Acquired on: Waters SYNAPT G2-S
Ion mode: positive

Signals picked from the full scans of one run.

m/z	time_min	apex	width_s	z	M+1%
422.188	14.02	7.7e2	33	-	-
576.261	14.02	6.5e2	5	-	-
524.221	14.02	5.8e2	6	-	-
545.218	14.02	4.9e2	19	-	-
378.160	14.02	4.7e2	6	-	-
685.194	14.02	8.8e2	3	-	-
518.169	14.02	4.9e2	4	-	-
595.255	14.02	4.6e2	5	-	-
586.247	14.02	4.3e2	6	-	-
785.329	14.03	6.3e2	4	1	69
687.191	14.03	6.1e2	5	-	-
719.328	14.03	4.4e2	2	-	-
524.230	14.03	4.6e2	2	-	-
230.244	14.03	4.5e2	4	-	-
417.163	14.03	8.9e2	11	-	-
435.171	14.03	5.6e2	7	-	-
352.209	14.03	4.4e2	4	-	-
431.158	14.03	4.4e2	13	-	-
564.264	14.04	8.4e2	4	-	-
556.236	14.04	7.1e2	5	-	-
813.391	14.04	6.2e2	2	-	-
542.209	14.04	4.4e2	2	-	-
480.214	14.05	6.2e2	7	-	-
670.819	14.05	5.5e2	2	-	-
351.151	14.05	4.9e2	5	-	-
631.265	14.05	4.4e2	5	-	-
615.200	14.05	5.6e2	26	-	-
374.336	14.05	5.4e2	37	-	-
453.187	14.05	4.9e2	2	-	-
506.208	14.06	6.5e2	1	-	-
557.224	14.06	4.5e2	3	-	-
328.316	14.06	4.3e2	6	-	-
503.203	14.06	4.8e2	5	-	-
286.307	14.06	4.6e2	9	-	-
435.175	14.07	7.7e2	2	-	-
462.182	14.07	5.8e2	7	-	-
907.248	14.07	5.0e2	4	-	-
349.325	14.07	4.9e2	11	-	-
675.307	14.08	6.5e2	10	-	-
786.339	14.08	4.6e2	2	-	-
501.186	14.08	8.8e2	3	-	-
701.306	14.08	6.3e2	12	-	-
275.091	14.08	5.9e2	5	-	-
324.147	14.08	6.6e2	10	-	-
576.267	14.08	4.7e2	3	-	-
727.348	14.08	4.4e2	5	-	-
559.240	14.09	8.3e2	7	-	-
459.471	14.09	7.8e2	5	-	-
604.273	14.09	7.6e2	10	-	-
730.270	14.09	5.9e2	9	-	-
647.298	14.09	5.6e2	8	-	-
621.280	14.09	5.1e2	3	-	-
660.238	14.09	4.8e2	2	-	-
270.141	14.09	4.6e2	27	-	-
390.164	14.10	7.4e2	7	-	-
648.280	14.10	5.9e2	10	-	-
557.217	14.10	4.8e2	14	-	-
544.163	14.10	6.8e2	5	-	-
741.296	14.10	6.0e2	10	-	-
537.265	14.13	4.8e2	4	-	-
751.227	14.15	7.9e2	7	-	-
833.228	14.15	6.5e2	10	-	-
715.299	14.15	5.5e2	8	-	-
746.342	14.15	4.3e2	8	-	-
759.217	14.16	8.3e2	5	-	-
158.949	14.16	5.8e2	14	-	-
356.111	14.16	6.4e2	30	-	-
471.174	14.16	5.9e2	12	-	-
242.281	14.16	4.9e2	21	-	-
627.283	14.16	4.9e2	4	-	-
674.294	14.17	6.4e2	2	-	-
280.093	14.17	6.6e2	8	-	-
533.233	14.17	5.0e2	2	-	-
446.126	14.18	8.8e2	5	-	-
400.137	14.18	7.8e2	31	-	-
329.102	14.18	7.2e2	2	-	-
790.358	14.18	4.6e2	7	-	-
506.210	14.18	7.9e2	6	-	-
258.275	14.18	5.6e2	10	-	-
610.170	14.18	4.6e2	2	-	-
635.299	14.19	5.1e2	4	-	-
742.349	14.19	4.8e2	6	-	-
739.364	14.19	4.5e2	2	-	-
751.356	14.19	4.4e2	2	-	-
573.228	14.19	7.4e2	3	-	-
515.209	14.19	7.0e2	8	-	-
644.266	14.19	6.9e2	16	-	-
533.219	14.19	6.5e2	8	-	-
433.158	14.19	6.4e2	11	-	-
180.100	14.19	5.2e2	62	-	-
329.109	14.19	5.2e2	3	-	-
687.287	14.19	4.4e2	3	-	-
730.273	14.19	6.7e2	5	-	-
304.083	14.19	4.4e2	4	-	-
378.160	14.20	5.3e2	6	-	-
631.270	14.20	5.2e2	15	-	-
752.372	14.20	5.0e2	3	-	-
702.304	14.20	4.6e2	4	-	-
862.412	14.20	4.3e2	4	-	-
199.105	14.21	8.0e2	2	-	-
